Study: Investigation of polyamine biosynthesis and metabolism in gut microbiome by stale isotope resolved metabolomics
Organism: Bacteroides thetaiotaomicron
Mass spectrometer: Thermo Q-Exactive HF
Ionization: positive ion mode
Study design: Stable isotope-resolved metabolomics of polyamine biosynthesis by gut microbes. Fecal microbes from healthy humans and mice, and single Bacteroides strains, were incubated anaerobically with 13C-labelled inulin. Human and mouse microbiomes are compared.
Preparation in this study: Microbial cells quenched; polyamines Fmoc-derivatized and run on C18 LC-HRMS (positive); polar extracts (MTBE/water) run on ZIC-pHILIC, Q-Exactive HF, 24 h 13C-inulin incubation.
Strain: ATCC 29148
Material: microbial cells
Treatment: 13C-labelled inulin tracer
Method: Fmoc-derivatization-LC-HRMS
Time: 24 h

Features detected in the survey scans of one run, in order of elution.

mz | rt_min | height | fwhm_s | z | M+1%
338.139 | 11.09 | 2.8e6 | 6 | - | -
358.368 | 11.09 | 2.6e6 | 3 | - | -
703.316 | 11.09 | 2.2e6 | 6 | - | -
535.719 | 11.09 | 2.0e6 | 11 | - | -
415.212 | 11.09 | 1.7e6 | 4 | - | -
360.121 | 11.09 | 1.5e6 | 5 | - | -
540.426 | 11.09 | 1.1e6 | 5 | - | -
179.222 | 11.09 | 1.1e6 | 5 | - | -
361.163 | 11.09 | 1.1e6 | 3 | - | -
105.132 | 11.09 | 8.6e5 | 6 | - | -
367.202 | 11.09 | 8.5e5 | 9 | - | -
714.783 | 11.10 | 3.5e6 | 9 | 1 | 40
372.347 | 11.10 | 3.0e6 | 9 | - | -
678.263 | 11.10 | 1.5e6 | 4 | 1 | 51
484.473 | 11.10 | 1.3e6 | 12 | 1 | 40
352.321 | 11.10 | 9.5e5 | 9 | - | -
544.206 | 11.10 | 9.5e5 | 9 | 2 | 70
354.336 | 11.10 | 8.1e5 | 7 | - | -
179.102 | 11.10 | 7.4e5 | 6 | - | -
699.809 | 11.10 | 7.3e5 | 10 | - | -
363.640 | 11.11 | 4.8e6 | 16 | - | -
384.118 | 11.11 | 9.7e5 | 11 | - | -
424.365 | 11.11 | 9.1e5 | 9 | - | -
105.010 | 11.11 | 7.1e5 | 7 | - | -
166.079 | 11.12 | 8.1e5 | 7 | - | -
373.351 | 11.13 | 8.2e5 | 8 | - | -
200.546 | 11.13 | 7.3e5 | 6 | - | -
102.034 | 11.14 | 3.4e6 | 6 | - | -
394.329 | 11.14 | 2.5e6 | 10 | 1 | 38
199.546 | 11.16 | 4.5e6 | 22 | - | -
343.154 | 11.17 | 1.5e6 | 10 | - | -
110.072 | 11.18 | 7.9e5 | 3 | - | -
163.075 | 11.19 | 6.4e6 | 11 | 1 | 12
365.136 | 11.19 | 3.2e6 | 12 | - | -
234.128 | 11.20 | 1.8e6 | 8 | - | -
118.087 | 11.21 | 5.7e6 | 11 | 1 | 6
118.066 | 11.21 | 4.7e6 | 3 | - | -
296.165 | 11.22 | 2.8e6 | 8 | 1 | 23
338.139 | 11.23 | 2.4e6 | 8 | 1 | 25
540.426 | 11.23 | 1.0e6 | 2 | - | -
421.347 | 11.23 | 8.9e5 | 9 | 1 | 39
415.212 | 11.23 | 7.3e5 | 6 | - | -
439.357 | 11.25 | 5.9e6 | 9 | 1 | 30
102.034 | 11.26 | 3.0e6 | 4 | - | -
111.039 | 11.26 | 2.4e6 | 6 | - | -
410.175 | 11.26 | 1.4e6 | 7 | 1 | 28
92.037 | 11.26 | 1.3e6 | 256 | - | -
83.061 | 11.27 | 1.8e6 | 2 | - | -
124.087 | 11.27 | 1.5e6 | 3 | - | -
110.072 | 11.27 | 1.4e6 | 7 | - | -
341.133 | 11.28 | 7.7e5 | 8 | 1 | 37
98.512 | 11.30 | 6.4e6 | 40 | - | -
358.368 | 11.30 | 2.8e6 | 2 | - | -
428.169 | 11.30 | 2.6e6 | 8 | - | -
122.068 | 11.30 | 1.2e6 | 8 | - | -
188.071 | 11.30 | 8.7e5 | 7 | - | -
83.061 | 11.31 | 1.5e6 | 2 | - | -
126.103 | 11.31 | 8.4e5 | 4 | - | -
87.092 | 11.31 | 8.0e5 | 4 | - | -
101.071 | 11.31 | 7.6e5 | 6 | - | -
124.087 | 11.32 | 1.7e6 | 4 | - | -
101.079 | 11.32 | 1.5e6 | 7 | - | -
204.086 | 11.32 | 1.2e6 | 8 | - | -
106.074 | 11.33 | 2.5e6 | 7 | - | -
346.146 | 11.33 | 1.3e6 | 7 | 2 | 54
310.180 | 11.34 | 3.6e6 | 7 | 1 | 21
215.594 | 11.34 | 1.6e6 | 8 | 2 | 34
111.092 | 11.35 | 1.2e6 | 7 | - | -
165.070 | 11.37 | 3.7e6 | 9 | 1 | 14
421.191 | 11.37 | 8.5e5 | 8 | 1 | 28
583.220 | 11.38 | 1.5e6 | 8 | 1 | 44
287.091 | 11.38 | 7.8e5 | 10 | - | -
561.239 | 11.39 | 1.7e6 | 8 | 1 | 48
556.223 | 11.41 | 6.3e6 | 7 | 1 | 37
120.081 | 11.41 | 4.3e6 | 4 | 1 | 8
116.071 | 11.41 | 3.9e6 | 3 | - | -
540.426 | 11.41 | 3.1e6 | 3 | - | -
160.061 | 11.41 | 3.1e6 | 3 | - | -
102.034 | 11.41 | 3.0e6 | 7 | - | -
103.055 | 11.41 | 2.9e6 | 4 | - | -
719.311 | 11.41 | 2.5e6 | 3 | 1 | 48
188.071 | 11.41 | 2.4e6 | 3 | - | -
415.211 | 11.41 | 2.3e6 | 3 | 1 | 30
457.368 | 11.41 | 2.3e6 | 3 | 1 | 36
367.202 | 11.41 | 2.1e6 | 3 | - | -
164.071 | 11.41 | 2.0e6 | 3 | 1 | 8
440.410 | 11.41 | 2.0e6 | 3 | - | -
388.154 | 11.41 | 1.9e6 | 5 | 1 | 32
205.097 | 11.41 | 1.8e6 | 3 | - | -
381.217 | 11.41 | 1.8e6 | 3 | - | -
383.175 | 11.41 | 1.6e6 | 3 | 1 | 25
91.055 | 11.41 | 1.6e6 | 4 | - | -
220.070 | 11.41 | 1.5e6 | 5 | 2 | 27
703.316 | 11.41 | 1.4e6 | 3 | 1 | 52
590.301 | 11.41 | 1.3e6 | 4 | - | -
448.223 | 11.41 | 1.2e6 | 3 | - | -
451.223 | 11.41 | 1.2e6 | 3 | - | -
330.337 | 11.41 | 1.2e6 | 3 | - | -
249.087 | 11.41 | 1.2e6 | 3 | - | -
353.186 | 11.41 | 1.2e6 | 3 | - | -
298.311 | 11.41 | 1.1e6 | 5 | - | -
464.254 | 11.41 | 1.0e6 | 4 | - | -
210.076 | 11.41 | 9.5e5 | 4 | - | -
468.441 | 11.41 | 9.1e5 | 4 | - | -
366.300 | 11.41 | 9.0e5 | 17 | 1 | 32
114.055 | 11.41 | 8.6e5 | 3 | - | -
338.342 | 11.41 | 8.4e5 | 4 | - | -
144.081 | 11.41 | 8.1e5 | 4 | - | -
331.284 | 11.43 | 1.9e6 | 9 | 1 | 34
110.020 | 11.44 | 4.4e6 | 13 | - | -
130.086 | 11.45 | 3.2e6 | 2 | - | -
111.039 | 11.45 | 2.8e6 | 10 | - | -
313.274 | 11.45 | 1.9e6 | 8 | 1 | 35
85.077 | 11.45 | 1.7e6 | 2 | - | -
124.087 | 11.45 | 1.7e6 | 2 | - | -
333.291 | 11.45 | 1.5e6 | 9 | - | -
605.265 | 11.45 | 1.5e6 | 9 | - | -
315.281 | 11.45 | 1.4e6 | 8 | - | -
334.294 | 11.45 | 7.3e5 | 7 | - | -
361.222 | 11.46 | 6.0e6 | 8 | 1 | 22
383.204 | 11.46 | 4.1e6 | 10 | 1 | 21
110.072 | 11.46 | 1.3e6 | 4 | - | -
111.092 | 11.46 | 1.2e6 | 2 | - | -
259.154 | 11.46 | 1.1e6 | 8 | - | -
378.249 | 11.47 | 8.0e5 | 9 | 1 | 21
212.094 | 11.47 | 7.3e5 | 5 | - | -
399.178 | 11.49 | 9.5e5 | 9 | 1 | 24
303.181 | 11.50 | 5.9e6 | 8 | 1 | 19
326.197 | 11.50 | 4.5e6 | 8 | 1 | 21
285.170 | 11.50 | 2.9e6 | 9 | 1 | 13
341.284 | 11.52 | 2.0e6 | 10 | 1 | 30
214.217 | 11.52 | 1.3e6 | 8 | 1 | 16
482.196 | 11.52 | 8.7e5 | 18 | - | -
308.164 | 11.53 | 6.0e6 | 8 | 1 | 26
85.077 | 11.53 | 2.2e6 | 4 | - | -
318.646 | 11.53 | 2.0e6 | 6 | 2 | 53
83.061 | 11.53 | 1.3e6 | 4 | - | -
110.072 | 11.53 | 1.1e6 | 4 | - | -
379.084 | 11.53 | 9.3e5 | 9 | - | -
267.196 | 11.53 | 8.6e5 | 7 | 1 | 24
124.087 | 11.53 | 8.5e5 | 3 | - | -
111.092 | 11.53 | 7.2e5 | 5 | - | -
437.710 | 11.54 | 2.8e6 | 5 | 2 | 28
579.293 | 11.54 | 1.2e6 | 8 | - | -
258.041 | 11.54 | 8.3e5 | 7 | - | -
320.081 | 11.54 | 8.1e5 | 8 | - | -
330.635 | 11.54 | 8.0e5 | 10 | - | -
152.007 | 11.54 | 7.6e5 | 9 | - | -
323.273 | 11.54 | 7.3e5 | 10 | 1 | 26
523.317 | 11.54 | 7.1e5 | 7 | 1 | 43
209.089 | 11.55 | 3.2e6 | 9 | - | -
445.195 | 11.55 | 2.8e6 | 6 | 2 | 52
612.483 | 11.55 | 2.2e6 | 7 | 1 | 39
446.196 | 11.55 | 1.6e6 | 6 | 2 | 41
304.874 | 11.55 | 8.8e5 | 2 | - | -
382.141 | 11.55 | 8.7e5 | 13 | - | -
719.311 | 11.55 | 8.1e5 | 3 | - | -
121.029 | 11.56 | 3.9e6 | 8 | 1 | 7
190.050 | 11.56 | 3.8e6 | 7 | 1 | 13
302.070 | 11.56 | 9.4e5 | 9 | - | -
167.034 | 11.56 | 8.8e5 | 7 | - | -
180.038 | 11.56 | 7.4e5 | 10 | - | -
437.208 | 11.57 | 5.4e6 | 6 | 1 | 15
317.115 | 11.57 | 4.6e6 | 9 | 1 | 19
455.352 | 11.57 | 2.3e6 | 9 | 1 | 30
307.138 | 11.57 | 1.8e6 | 7 | 2 | 41
429.220 | 11.57 | 1.7e6 | 6 | 2 | 68
279.145 | 11.57 | 7.8e5 | 8 | - | -
477.696 | 11.57 | 7.2e5 | 6 | 1 | 30
306.119 | 11.58 | 3.6e6 | 7 | 2 | 35
423.362 | 11.58 | 2.9e6 | 8 | 1 | 32
110.020 | 11.58 | 2.9e6 | 2 | - | -
90.526 | 11.58 | 2.5e6 | 28 | - | -
208.069 | 11.58 | 1.4e6 | 8 | 2 | 32
209.590 | 11.58 | 7.8e5 | 8 | - | -
220.597 | 11.58 | 7.5e5 | 6 | - | -
212.143 | 11.59 | 6.0e6 | 8 | 1 | 19
441.373 | 11.59 | 4.8e6 | 9 | 1 | 32
352.339 | 11.60 | 4.2e6 | 31 | 1 | 26
283.263 | 11.60 | 1.6e6 | 11 | 1 | 24
502.201 | 11.60 | 8.9e5 | 5 | - | -
324.217 | 11.60 | 7.6e5 | 9 | - | -
433.161 | 11.63 | 1.3e6 | 7 | 2 | 67
205.195 | 11.64 | 1.5e6 | 8 | - | -
425.175 | 11.64 | 1.2e6 | 7 | 2 | 59
211.075 | 11.67 | 1.5e6 | 5 | 1 | 14
811.347 | 11.67 | 8.3e5 | 4 | - | -
98.060 | 11.69 | 7.0e6 | 4 | - | -
533.195 | 11.70 | 4.2e6 | 15 | 1 | 37
286.600 | 11.70 | 2.3e6 | 17 | 2 | 23
843.548 | 11.70 | 1.3e6 | 17 | 1 | 67
552.218 | 11.70 | 1.3e6 | 15 | 2 | 107
818.335 | 11.71 | 2.9e6 | 14 | 1 | 66
560.203 | 11.71 | 1.9e6 | 16 | - | -
827.323 | 11.71 | 1.9e6 | 15 | - | -
294.085 | 11.71 | 1.8e6 | 17 | - | -
382.331 | 11.71 | 1.6e6 | 10 | 1 | 25
561.204 | 11.71 | 1.2e6 | 16 | - | -
179.076 | 11.71 | 8.2e5 | 5 | - | -
179.082 | 11.72 | 2.7e6 | 15 | - | -
